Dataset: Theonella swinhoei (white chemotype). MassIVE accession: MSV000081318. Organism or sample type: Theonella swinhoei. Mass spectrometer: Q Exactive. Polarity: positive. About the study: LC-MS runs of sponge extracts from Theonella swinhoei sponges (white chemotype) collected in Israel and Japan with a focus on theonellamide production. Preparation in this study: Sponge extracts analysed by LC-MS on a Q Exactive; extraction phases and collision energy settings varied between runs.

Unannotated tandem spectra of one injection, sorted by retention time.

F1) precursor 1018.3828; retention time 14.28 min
990.395 0.04
1016.385 0.36
1018.386 1.00

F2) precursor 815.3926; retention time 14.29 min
120.081 0.16
166.054 1.00
215.140 0.12
279.137 0.73
302.154 0.14
449.243 0.10
592.255 0.12
618.303 0.10
705.337 0.45
706.341 0.14
715.322 0.81
716.321 0.47
733.330 0.69
734.337 0.27

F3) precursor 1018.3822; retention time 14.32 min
114.977 0.02
118.064 0.02
123.922 0.02
125.025 0.02
183.066 0.02
254.911 0.02
362.811 0.02
417.210 0.03
421.749 0.02
1018.387 1.00

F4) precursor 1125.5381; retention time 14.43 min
115.087 0.17
214.155 0.13
221.129 0.24
280.131 0.49
308.126 1.00
309.129 0.18
379.200 0.13
407.195 0.29
460.221 0.13
577.277 0.37
578.280 0.21
587.263 0.13
605.273 0.42
606.274 0.17

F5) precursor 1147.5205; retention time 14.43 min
321.213 0.15
741.320 0.18
953.486 1.00
954.479 0.74
963.467 0.96
964.470 0.60
979.466 0.19
1049.536 0.67
1050.544 0.54
1065.031 0.17
1067.547 0.80
1068.553 0.59
1130.505 0.20
1145.462 0.77

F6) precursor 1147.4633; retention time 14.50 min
271.907 0.04
659.369 0.03
668.083 0.03
739.117 0.03
953.487 0.06
954.479 0.12
963.472 0.12
1049.552 0.04
1067.562 0.05
1145.478 0.37
1147.469 1.00

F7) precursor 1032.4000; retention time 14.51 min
88.906 0.04
136.983 0.03
251.998 0.04
267.238 0.05
383.868 0.04
578.332 0.04
619.803 0.04
975.144 0.05
1030.395 0.46
1032.398 1.00

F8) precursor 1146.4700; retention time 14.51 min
83.062 0.05
102.052 0.06
171.017 0.05
375.241 0.05
428.273 0.06
636.404 0.06
953.478 0.13
963.466 0.13
1067.536 0.08
1129.503 0.08
1146.476 1.00

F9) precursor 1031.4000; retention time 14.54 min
237.250 0.03
566.637 0.04
579.030 0.04
923.779 0.05
962.237 0.04
1029.403 0.05
1031.401 1.00

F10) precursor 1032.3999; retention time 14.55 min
71.985 0.02
92.113 0.09
109.846 0.02
163.862 0.03
426.142 0.02
460.023 0.03
832.773 0.03
915.181 0.03
1004.404 0.04
1030.236 0.03
1032.401 1.00

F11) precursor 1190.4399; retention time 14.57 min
200.139 0.23
221.129 0.18
280.131 0.55
308.126 1.00
385.188 0.20
393.180 0.44
557.253 0.29
575.262 0.39
576.266 0.18
603.256 0.30
667.164 0.17
683.183 0.28
685.176 0.30
717.334 0.18

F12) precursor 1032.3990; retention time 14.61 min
447.048 0.05
496.058 0.04
587.509 0.05
620.903 0.04
813.400 0.04
1032.401 1.00

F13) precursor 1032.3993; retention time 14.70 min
1004.404 0.02
1023.944 0.01
1030.400 0.34
1032.400 1.00

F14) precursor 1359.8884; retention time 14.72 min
289.074 0.04
336.867 0.04
400.860 0.05
414.740 0.04
441.046 0.04
691.434 0.06
777.871 0.04
1359.896 1.00

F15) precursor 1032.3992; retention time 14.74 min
79.893 0.03
92.113 0.07
98.953 0.03
382.662 0.03
600.168 0.04
1032.401 1.00

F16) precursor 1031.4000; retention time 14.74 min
74.909 0.04
200.767 0.05
230.994 0.05
250.893 0.04
794.484 0.06
1031.405 1.00

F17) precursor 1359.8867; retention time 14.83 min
172.822 0.04
188.871 0.05
191.860 0.04
437.821 0.05
548.806 0.04
553.382 0.04
691.432 0.06
723.593 0.05
809.267 0.05
1359.894 1.00

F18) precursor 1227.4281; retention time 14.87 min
821.245 0.36
920.313 0.30
1032.393 0.24
1033.399 0.86
1034.394 0.65
1042.391 0.35
1043.384 1.00
1044.383 0.79
1045.373 0.25
1129.454 0.76
1130.449 0.40
1147.472 0.71
1148.465 0.55
1227.432 0.62

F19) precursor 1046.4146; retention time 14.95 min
92.105 0.12
1044.410 0.38
1046.414 1.00

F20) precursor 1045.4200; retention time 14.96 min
92.113 1.00
198.108 0.49
559.907 0.55
563.733 0.50

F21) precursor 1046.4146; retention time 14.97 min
89.950 0.06
160.120 0.07
382.281 0.06
498.721 0.07
1046.410 1.00

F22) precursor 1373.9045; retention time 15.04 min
279.146 0.05
365.784 0.05
397.913 0.05
588.579 0.05
591.529 0.05
625.877 0.05
705.455 0.06
795.192 0.05
952.469 0.06
1023.325 0.07
1373.908 1.00

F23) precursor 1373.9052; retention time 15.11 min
121.111 0.07
138.995 0.07
191.072 0.07
446.080 0.07
627.440 0.07
1317.830 0.11
1373.896 1.00

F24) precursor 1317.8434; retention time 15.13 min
92.105 0.13
132.095 0.03
225.081 0.03
241.024 0.03
365.264 0.03
477.952 0.03
1182.939 0.03
1317.845 1.00

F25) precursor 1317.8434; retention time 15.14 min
387.313 0.05
621.201 0.05
1031.686 0.05
1212.645 0.05
1278.747 0.06
1317.843 1.00

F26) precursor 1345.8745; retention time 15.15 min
100.900 0.05
353.174 0.05
403.132 0.05
529.887 0.05
606.971 0.06
677.422 0.07
982.657 0.07
1345.876 1.00

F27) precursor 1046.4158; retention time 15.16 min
92.112 0.26
244.136 0.05
407.968 0.06
979.800 0.06
1044.409 0.27
1046.415 1.00

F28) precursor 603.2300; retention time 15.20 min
86.097 0.32
92.113 0.18
173.071 0.09
174.076 0.07
182.154 0.80
210.149 0.12
225.103 0.08
280.131 1.00
281.134 0.24
308.126 0.70
309.128 0.09
417.209 0.06
575.259 0.08
589.275 0.10

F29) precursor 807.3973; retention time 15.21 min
120.081 0.58
150.059 0.34
263.142 1.00
302.153 0.51
592.255 0.43
618.305 0.29
636.314 0.27
705.337 0.74
706.339 0.31
715.318 1.00
716.321 0.44
733.333 0.96
734.333 0.54
804.392 0.29

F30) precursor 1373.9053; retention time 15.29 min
128.939 0.04
165.146 0.05
180.971 0.04
186.017 0.04
224.965 0.05
634.930 0.04
705.456 0.07
994.481 0.04
1217.715 0.05
1373.913 1.00

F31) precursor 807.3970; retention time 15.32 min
120.081 0.64
150.058 0.42
260.106 0.36
263.143 0.83
284.197 0.28
302.154 0.60
592.251 0.34
618.305 0.28
705.336 0.86
706.339 0.31
715.319 1.00
716.326 0.46
733.334 0.89
734.329 0.50

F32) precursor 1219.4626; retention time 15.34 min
92.113 0.35
165.139 0.29
193.134 0.24
221.128 0.28
280.132 0.78
281.135 0.27
308.125 1.00
309.129 0.47
407.196 0.25
590.285 0.26
591.287 0.13
682.186 0.25
699.208 0.19
700.200 0.32

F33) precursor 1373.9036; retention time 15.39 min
140.876 0.05
197.999 0.05
290.297 0.06
310.314 0.06
474.337 0.06
1373.908 1.00

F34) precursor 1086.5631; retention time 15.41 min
92.113 0.11
317.781 0.03
546.812 0.03
652.526 0.04
1086.566 1.00

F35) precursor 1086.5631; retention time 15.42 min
92.083 0.03
216.940 0.03
462.524 0.03
1074.110 0.05
1086.564 1.00

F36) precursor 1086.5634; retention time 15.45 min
149.827 0.06
157.116 0.05
184.073 0.06
335.901 0.06
370.982 0.05
593.324 0.06
635.889 0.06
1046.027 0.09
1086.564 1.00

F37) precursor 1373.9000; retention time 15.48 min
237.174 0.04
598.022 0.04
674.253 0.04
1022.978 0.04
1373.907 1.00

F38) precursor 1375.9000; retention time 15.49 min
159.060 0.04
227.999 0.05
280.013 0.05
309.083 0.05
527.937 0.05
677.691 0.06
873.344 0.07
1005.982 0.07
1084.109 0.06
1247.504 0.06
1373.884 0.29
1375.896 1.00

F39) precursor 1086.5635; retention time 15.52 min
167.988 0.70
299.697 0.76
582.014 0.78
1052.553 1.00

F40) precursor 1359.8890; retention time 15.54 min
460.405 0.04
512.354 0.03
691.439 0.05
793.895 0.04
856.388 0.04
916.457 0.04
947.616 0.04
1314.132 0.05
1359.891 1.00

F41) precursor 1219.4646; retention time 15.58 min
92.105 0.24
173.071 0.20
214.155 0.24
221.128 0.26
280.131 0.64
308.126 1.00
399.203 0.31
407.193 0.39
571.267 0.21
572.267 0.18
589.278 0.18
590.278 0.20
617.271 0.18
699.197 0.33

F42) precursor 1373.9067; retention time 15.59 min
136.880 0.05
148.156 0.04
172.017 0.05
271.139 0.04
1117.696 0.05
1373.907 1.00

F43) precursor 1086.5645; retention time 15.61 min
75.995 0.01
81.967 0.01
82.081 0.01
184.073 0.02
251.104 0.01
301.974 0.01
315.323 0.01
357.421 0.01
530.858 0.01
561.744 0.01
755.352 0.01
1086.566 1.00

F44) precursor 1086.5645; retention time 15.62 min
92.114 0.02
136.031 0.01
151.916 0.02
174.210 0.01
332.159 0.01
386.265 0.01
444.709 0.01
569.774 0.01
715.718 0.02
812.063 0.01
898.888 0.02
1070.553 0.02
1086.564 1.00

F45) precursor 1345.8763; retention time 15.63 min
97.965 0.06
113.126 0.06
154.094 0.06
394.962 0.07
437.997 0.07
579.955 0.07
1068.034 0.08
1113.454 0.07
1345.883 1.00

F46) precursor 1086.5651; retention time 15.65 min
92.113 0.19
96.046 0.04
167.871 0.05
190.820 0.05
265.061 0.05
410.336 0.05
617.311 0.05
665.355 0.05
926.799 0.05
1086.566 1.00

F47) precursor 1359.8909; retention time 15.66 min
119.986 0.06
130.871 0.05
180.998 0.05
691.446 0.10
700.282 0.06
865.880 0.06
1075.653 0.07
1075.895 0.07
1103.474 0.07
1359.899 1.00

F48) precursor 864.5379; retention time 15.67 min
61.021 0.06
79.923 0.08
86.097 0.18
146.982 0.79
247.887 0.07
325.271 0.08
389.053 0.08
471.249 1.00
472.254 0.29
473.260 0.30
530.321 0.78
531.325 0.33
532.338 0.16
614.007 0.08

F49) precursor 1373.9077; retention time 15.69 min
206.794 0.04
395.925 0.04
517.903 0.04
811.581 0.04
1373.906 1.00

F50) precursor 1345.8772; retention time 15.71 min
272.926 0.10
335.771 0.09
597.618 0.11
754.592 0.13
768.029 0.10
1246.588 0.11
1345.869 1.00

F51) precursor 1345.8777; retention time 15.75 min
208.030 0.02
582.390 0.03
1062.624 0.03
1345.873 1.00

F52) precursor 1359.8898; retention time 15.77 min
108.961 0.06
215.255 0.06
313.032 0.05
361.669 0.06
636.032 0.07
654.691 0.06
928.884 0.05
1042.806 0.07
1097.250 0.06
1359.883 1.00

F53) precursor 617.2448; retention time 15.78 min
86.097 0.60
173.071 0.23
182.154 0.72
193.135 0.08
210.148 0.08
221.126 0.06
265.178 0.06
280.131 1.00
308.126 0.45
399.198 0.07
571.265 0.08
573.276 0.07
589.278 0.09
607.075 0.07

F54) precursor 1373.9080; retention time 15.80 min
181.201 0.04
193.080 0.05
432.293 0.05
798.475 0.05
1373.909 1.00

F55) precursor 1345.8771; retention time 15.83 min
290.026 0.02
395.745 0.03
421.255 0.02
530.653 0.03
745.293 0.02
954.808 0.03
1345.875 1.00

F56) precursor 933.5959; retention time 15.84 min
181.103 0.07
184.074 1.00
207.945 0.05
265.881 0.06
327.290 0.64
459.250 0.12
460.250 0.12

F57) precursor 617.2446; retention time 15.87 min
86.097 0.52
92.113 0.15
173.072 0.19
174.055 0.06
182.154 0.64
210.150 0.07
228.172 0.05
280.131 1.00
281.132 0.05
308.126 0.42
309.129 0.07
417.213 0.07
589.277 0.18
590.285 0.09

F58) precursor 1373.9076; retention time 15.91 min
101.122 0.02
455.195 0.03
1030.052 0.03
1373.905 1.00

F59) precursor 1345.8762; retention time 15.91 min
114.877 0.05
481.314 0.05
588.837 0.05
1210.936 0.06
1225.355 0.06
1345.871 1.00

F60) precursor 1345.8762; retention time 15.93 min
104.069 0.02
178.129 0.03
677.426 0.03
684.697 0.02
691.437 0.02
935.818 0.02
1061.636 0.02
1345.875 1.00

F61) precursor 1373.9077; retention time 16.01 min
140.971 0.04
210.794 0.04
414.329 0.04
691.439 0.05
1355.921 0.05
1373.907 1.00

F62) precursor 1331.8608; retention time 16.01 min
102.071 0.01
481.314 0.01
599.744 0.01
677.427 0.04
678.430 0.02
778.367 0.01
1061.641 0.02
1269.033 0.01
1331.860 1.00

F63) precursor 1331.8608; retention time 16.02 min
92.113 0.04
118.846 0.01
222.826 0.01
481.315 0.02
604.680 0.01
677.420 0.06
873.540 0.01
1061.646 0.02
1062.648 0.01
1325.478 0.01
1331.860 1.00

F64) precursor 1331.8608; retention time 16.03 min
104.021 0.01
117.875 0.01
172.841 0.01
373.381 0.02
395.253 0.01
481.318 0.02
482.320 0.02
677.428 0.11
678.426 0.04
768.821 0.01
1062.652 0.02
1135.766 0.02
1254.757 0.02
1331.859 1.00

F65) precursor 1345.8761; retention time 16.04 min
459.464 0.03
473.262 0.03
567.482 0.03
677.422 0.04
1015.501 0.03
1032.594 0.03
1345.877 1.00

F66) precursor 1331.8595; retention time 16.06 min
92.114 0.41
315.280 0.20
396.297 0.17
481.313 0.29
482.317 0.27
677.428 0.70
678.433 1.00
679.440 0.20
688.071 0.19
712.036 0.23
963.454 0.20
1063.639 0.28
1064.641 0.23

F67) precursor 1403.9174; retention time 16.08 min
691.429 0.04
716.918 0.04
929.668 0.04
1053.712 0.04
1403.921 1.00

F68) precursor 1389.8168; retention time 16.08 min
1141.311 0.04
1331.861 1.00
1332.864 0.70
1333.858 0.13

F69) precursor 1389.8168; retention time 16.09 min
1331.854 1.00
1332.861 0.89
1333.866 0.29

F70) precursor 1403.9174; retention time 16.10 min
191.980 0.04
423.056 0.04
717.607 0.04
1115.615 0.05
1403.917 1.00

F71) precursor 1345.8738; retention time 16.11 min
339.146 0.02
791.927 0.02
903.458 0.02
950.129 0.02
952.973 0.02
1345.876 1.00

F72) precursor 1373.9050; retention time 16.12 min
117.076 0.02
253.083 0.02
315.091 0.03
350.088 0.03
368.905 0.03
565.570 0.03
691.443 0.04
765.776 0.03
788.810 0.02
1210.478 0.03
1296.371 0.03
1373.909 1.00

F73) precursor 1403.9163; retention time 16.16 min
105.871 0.04
119.140 0.05
151.933 0.04
242.747 0.04
244.999 0.04
431.364 0.04
495.325 0.08
534.496 0.04
674.466 0.05
691.441 0.05
1331.855 0.09
1345.867 0.06
1403.916 1.00

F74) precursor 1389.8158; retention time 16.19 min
1008.481 0.04
1331.861 0.75
1332.861 1.00
1333.869 0.47
1334.864 0.13

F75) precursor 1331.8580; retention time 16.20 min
136.123 0.67
215.841 0.74
289.116 0.79
522.518 0.88
678.427 1.00

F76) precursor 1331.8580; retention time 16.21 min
92.105 0.01
481.314 0.02
677.422 0.05
678.431 0.01
873.537 0.01
874.544 0.01
1061.638 0.02
1062.646 0.02
1132.708 0.01
1135.739 0.01
1136.767 0.01
1313.834 0.01
1331.859 1.00

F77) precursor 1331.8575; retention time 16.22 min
407.209 0.01
481.314 0.02
677.424 0.07
678.427 0.03
873.535 0.01
874.543 0.01
1061.645 0.03
1062.637 0.02
1135.749 0.01
1331.859 1.00

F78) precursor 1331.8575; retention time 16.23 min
92.105 0.01
407.209 0.01
481.312 0.04
482.315 0.01
677.424 0.11
678.427 0.06
873.535 0.02
874.542 0.01
1061.639 0.03
1062.641 0.02
1063.641 0.01
1136.754 0.01
1190.267 0.01
1331.859 1.00

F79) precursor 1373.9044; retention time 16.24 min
127.968 0.03
146.861 0.03
196.977 0.03
207.867 0.03
692.449 0.04
768.518 0.04
993.290 0.03
1373.906 1.00

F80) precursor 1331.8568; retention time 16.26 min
92.100 0.20
92.105 0.96
149.133 0.23
225.783 0.24
481.317 0.35
482.316 0.29
677.428 0.97
678.430 1.00
679.435 0.33
874.529 0.29
1062.652 0.48
1063.658 0.26

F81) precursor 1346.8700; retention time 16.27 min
118.029 0.02
122.837 0.02
132.825 0.02
139.140 0.02
184.057 0.02
528.327 0.02
677.425 0.04
890.645 0.02
1013.172 0.02
1062.651 0.03
1346.877 1.00

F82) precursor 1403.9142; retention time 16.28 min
495.332 0.03
673.467 0.02
674.476 0.01
691.445 0.04
735.472 0.03
736.465 0.01
931.588 0.02
1078.778 0.01
1119.669 0.05
1120.692 0.03
1341.925 0.03
1342.933 0.02
1345.896 0.02
1403.919 1.00

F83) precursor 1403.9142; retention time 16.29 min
495.332 0.04
496.337 0.02
673.472 0.05
674.471 0.01
691.444 0.06
692.449 0.01
735.472 0.03
736.472 0.01
1119.687 0.02
1120.689 0.01
1341.898 0.03
1342.918 0.05
1345.876 0.02
1403.919 1.00

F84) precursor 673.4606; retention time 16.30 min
163.060 0.04
239.237 0.26
313.274 1.00
314.278 0.26
331.284 0.04

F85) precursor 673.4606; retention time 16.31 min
239.236 0.28
240.241 0.07
257.247 0.04
313.274 1.00
314.276 0.28
331.285 0.05

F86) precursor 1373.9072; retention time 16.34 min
121.061 0.03
291.978 0.03
464.825 0.02
572.296 0.02
691.433 0.04
819.478 0.03
1373.908 1.00

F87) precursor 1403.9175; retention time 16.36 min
401.464 0.02
495.332 0.08
655.178 0.02
673.468 0.07
674.471 0.02
691.444 0.09
692.448 0.04
735.469 0.04
1119.704 0.03
1120.688 0.03
1121.676 0.02
1341.913 0.03
1342.917 0.04
1403.922 1.00

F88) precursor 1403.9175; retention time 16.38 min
123.949 0.55
151.012 0.51
200.942 0.53
228.784 0.57
279.765 0.50
326.306 0.53
345.898 0.58
468.707 0.48
489.556 0.63
495.333 0.79
497.339 0.69
691.442 0.96
1342.922 1.00
1346.886 0.63

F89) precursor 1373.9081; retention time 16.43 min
295.297 0.03
296.717 0.03
568.834 0.03
691.430 0.04
705.449 0.04
1087.620 0.03
1373.906 1.00

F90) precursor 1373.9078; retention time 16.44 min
236.779 0.10
283.866 0.11
504.145 0.10
756.375 0.10
1373.898 1.00

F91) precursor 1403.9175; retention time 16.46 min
495.331 0.04
673.464 0.04
674.468 0.01
691.443 0.03
692.446 0.01
735.472 0.03
736.477 0.01
931.598 0.01
1119.685 0.03
1120.691 0.02
1341.928 0.04
1342.915 0.03
1346.858 0.01
1403.918 1.00
